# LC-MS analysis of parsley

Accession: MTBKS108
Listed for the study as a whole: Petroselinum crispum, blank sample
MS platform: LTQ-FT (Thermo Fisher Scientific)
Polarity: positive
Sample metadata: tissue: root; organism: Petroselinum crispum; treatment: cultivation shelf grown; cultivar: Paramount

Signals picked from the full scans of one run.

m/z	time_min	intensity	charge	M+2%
566.1179	62.14	4.4e4	3	-
566.0597	62.14	4.2e4	3	-
561.7807	62.14	4.1e4	-	-
273.1291	62.14	3.8e4	-	-
327.5509	62.14	3.4e4	-	-
565.9645	62.14	3.3e4	2	-
566.0734	62.14	3.0e4	3	-
566.5783	62.14	2.9e4	-	-
562.1678	62.17	1.4e5	-	-
614.3273	62.17	1.4e5	-	-
846.0706	62.17	1.4e5	-	-
610.5681	62.17	1.3e5	-	-
481.7787	62.17	1.3e5	-	-
460.7340	62.17	1.3e5	-	-
921.4464	62.17	1.2e5	-	-
839.1653	62.17	1.2e5	-	-
368.5884	62.17	1.2e5	-	-
520.7145	62.17	1.1e5	-	-
473.2114	62.17	1.1e5	-	-
425.2935	62.17	1.1e5	-	-
845.0769	62.17	1.1e5	-	-
1348.9165	62.17	1.1e5	-	-
559.4516	62.17	1.1e5	-	-
1343.8830	62.17	1.1e5	-	-
491.2218	62.17	1.0e5	-	-
1129.4052	62.17	1.0e5	-	-
567.2781	62.17	1.0e5	-	-
751.7717	62.17	1.0e5	-	-
615.7921	62.17	1.0e5	-	-
560.7591	62.17	9.4e4	-	-
561.6343	62.17	9.4e4	-	-
960.9608	62.17	8.9e4	-	-
450.5054	62.17	8.8e4	-	-
563.8844	62.17	8.2e4	-	-
1118.8713	62.17	7.9e4	-	-
517.3462	62.17	7.7e4	-	-
562.1830	62.17	7.5e4	3	-
480.8132	62.17	7.4e4	-	-
582.2493	62.17	7.4e4	-	-
516.7270	62.17	6.6e4	-	-
